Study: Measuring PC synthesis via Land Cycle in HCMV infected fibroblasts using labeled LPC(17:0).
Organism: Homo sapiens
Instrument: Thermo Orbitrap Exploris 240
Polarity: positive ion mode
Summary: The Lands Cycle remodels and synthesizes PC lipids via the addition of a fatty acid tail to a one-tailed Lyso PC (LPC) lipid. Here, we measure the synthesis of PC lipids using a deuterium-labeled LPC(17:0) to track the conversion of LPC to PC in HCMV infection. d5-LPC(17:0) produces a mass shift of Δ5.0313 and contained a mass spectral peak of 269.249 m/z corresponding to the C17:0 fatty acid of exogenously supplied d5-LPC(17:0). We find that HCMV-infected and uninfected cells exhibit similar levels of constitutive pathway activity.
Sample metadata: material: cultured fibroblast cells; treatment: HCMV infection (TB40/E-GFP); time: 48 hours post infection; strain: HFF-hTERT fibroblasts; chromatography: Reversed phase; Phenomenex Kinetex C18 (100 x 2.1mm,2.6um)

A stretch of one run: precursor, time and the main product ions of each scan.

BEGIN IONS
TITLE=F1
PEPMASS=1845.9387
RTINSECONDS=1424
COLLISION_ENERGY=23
163.885 800
179.679 966
187.205 902
611.329 879
687.033 860
918.516 999
END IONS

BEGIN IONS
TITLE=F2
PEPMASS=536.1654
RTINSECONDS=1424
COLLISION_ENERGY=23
128.834 218
129.110 247
202.089 438
204.045 228
281.051 288
288.182 284
299.062 999
347.196 236
359.030 290
415.037 323
486.974 250
END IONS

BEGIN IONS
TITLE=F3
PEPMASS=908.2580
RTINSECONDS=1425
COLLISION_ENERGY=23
104.125 831
126.128 791
429.090 999
497.052 968
560.903 823
END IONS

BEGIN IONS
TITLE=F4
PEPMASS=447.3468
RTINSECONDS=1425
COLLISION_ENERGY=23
50.900 534
88.897 616
157.919 533
202.066 999
219.235 610
361.026 576
362.717 540
371.311 573
376.940 534
377.439 538
END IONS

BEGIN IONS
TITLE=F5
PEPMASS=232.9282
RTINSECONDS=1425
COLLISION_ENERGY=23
192.796 662
212.037 606
214.918 917
232.928 999
END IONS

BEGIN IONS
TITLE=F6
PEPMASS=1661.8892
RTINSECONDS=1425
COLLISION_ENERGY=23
152.783 904
162.007 892
198.764 726
258.594 751
264.606 820
445.878 795
467.186 909
539.263 881
549.252 979
565.310 873
1353.785 844
1465.253 999
1553.693 923
END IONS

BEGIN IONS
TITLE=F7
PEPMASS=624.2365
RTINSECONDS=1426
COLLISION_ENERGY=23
211.042 879
255.961 869
444.817 892
473.030 999
END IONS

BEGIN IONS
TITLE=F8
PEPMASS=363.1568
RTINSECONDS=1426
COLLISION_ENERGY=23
50.955 209
54.000 206
54.944 205
88.978 238
247.157 210
294.877 233
363.157 999
END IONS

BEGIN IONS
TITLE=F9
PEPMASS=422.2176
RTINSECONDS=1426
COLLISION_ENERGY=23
135.036 854
145.983 930
178.086 942
286.274 999
338.392 865
END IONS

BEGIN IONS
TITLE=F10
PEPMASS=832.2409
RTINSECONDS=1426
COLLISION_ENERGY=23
110.006 86
202.089 162
221.085 180
239.095 177
244.000 83
281.053 125
299.062 325
320.209 79
334.281 93
355.070 999
359.028 170
429.089 135
474.574 98
637.437 99
829.941 106
END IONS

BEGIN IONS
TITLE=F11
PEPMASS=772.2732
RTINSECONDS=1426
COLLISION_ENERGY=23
93.365 716
100.404 689
117.281 656
130.636 613
144.238 800
191.490 790
193.485 719
248.003 714
295.104 999
END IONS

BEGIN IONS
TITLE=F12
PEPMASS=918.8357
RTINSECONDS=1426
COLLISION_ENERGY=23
100.929 853
159.803 978
243.811 850
379.971 932
479.080 846
558.719 918
792.786 854
800.265 999
END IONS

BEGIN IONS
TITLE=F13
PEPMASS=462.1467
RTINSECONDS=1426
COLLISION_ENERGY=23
82.069 872
101.898 819
154.099 999
231.874 954
255.220 907
438.996 898
END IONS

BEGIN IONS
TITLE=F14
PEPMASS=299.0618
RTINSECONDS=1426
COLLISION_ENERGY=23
103.873 752
106.118 816
138.976 872
225.128 999
END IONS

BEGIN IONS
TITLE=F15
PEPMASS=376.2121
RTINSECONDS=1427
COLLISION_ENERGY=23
108.030 999
193.792 819
256.140 795
361.162 921
364.446 792
END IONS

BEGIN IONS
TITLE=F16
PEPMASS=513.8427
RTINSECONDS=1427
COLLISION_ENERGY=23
113.048 924
348.915 999
362.192 774
378.653 890
END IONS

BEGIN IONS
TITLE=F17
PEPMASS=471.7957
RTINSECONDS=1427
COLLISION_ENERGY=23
65.937 971
99.902 875
316.658 810
358.368 876
376.072 999
394.292 902
END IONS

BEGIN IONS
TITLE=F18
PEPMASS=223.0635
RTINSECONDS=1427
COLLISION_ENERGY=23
53.907 113
99.997 119
223.064 999
END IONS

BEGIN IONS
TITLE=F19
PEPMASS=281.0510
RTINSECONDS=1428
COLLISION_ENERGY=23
70.060 871
85.058 938
162.927 999
219.223 945
END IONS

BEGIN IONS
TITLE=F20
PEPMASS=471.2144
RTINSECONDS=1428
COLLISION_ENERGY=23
52.040 236
66.987 231
149.060 241
183.909 222
197.802 283
203.097 228
241.937 247
471.214 999
END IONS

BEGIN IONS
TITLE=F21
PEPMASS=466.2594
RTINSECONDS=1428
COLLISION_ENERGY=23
57.592 900
63.781 948
84.141 944
84.590 893
134.283 805
201.604 904
214.404 999
330.481 856
339.164 896
352.422 954
454.872 994
END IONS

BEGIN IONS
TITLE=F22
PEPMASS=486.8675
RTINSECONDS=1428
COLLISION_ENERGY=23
59.940 979
68.081 954
292.717 879
429.156 999
END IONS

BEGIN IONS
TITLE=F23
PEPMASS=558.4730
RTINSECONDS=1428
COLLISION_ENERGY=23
116.972 999
176.820 927
249.270 902
409.045 885
END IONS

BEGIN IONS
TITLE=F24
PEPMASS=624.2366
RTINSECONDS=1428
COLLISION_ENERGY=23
105.925 762
112.073 829
136.077 827
388.856 783
473.377 815
487.700 886
587.936 999
END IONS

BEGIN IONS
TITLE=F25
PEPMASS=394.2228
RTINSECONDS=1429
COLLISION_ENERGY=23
62.039 903
79.979 999
130.965 810
162.075 826
309.115 872
347.812 926
END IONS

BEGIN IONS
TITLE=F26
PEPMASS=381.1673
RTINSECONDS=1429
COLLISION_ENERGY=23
57.515 76
82.564 73
100.076 76
144.721 104
203.473 77
248.723 79
381.167 999
END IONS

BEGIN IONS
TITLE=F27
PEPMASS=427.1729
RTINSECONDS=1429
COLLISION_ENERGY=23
59.065 233
106.118 221
121.161 197
193.209 190
198.912 204
214.852 185
349.662 224
374.215 201
420.992 247
427.172 999
END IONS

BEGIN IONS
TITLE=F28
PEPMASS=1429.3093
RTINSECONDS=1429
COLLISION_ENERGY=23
262.876 817
315.204 828
350.342 799
631.968 999
END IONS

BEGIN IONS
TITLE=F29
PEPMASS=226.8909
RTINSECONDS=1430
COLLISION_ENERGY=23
51.917 796
58.010 878
105.110 779
219.093 999
223.787 771
END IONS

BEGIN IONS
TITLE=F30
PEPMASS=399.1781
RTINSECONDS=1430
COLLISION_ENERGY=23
112.010 26
164.925 24
270.052 25
399.178 999
END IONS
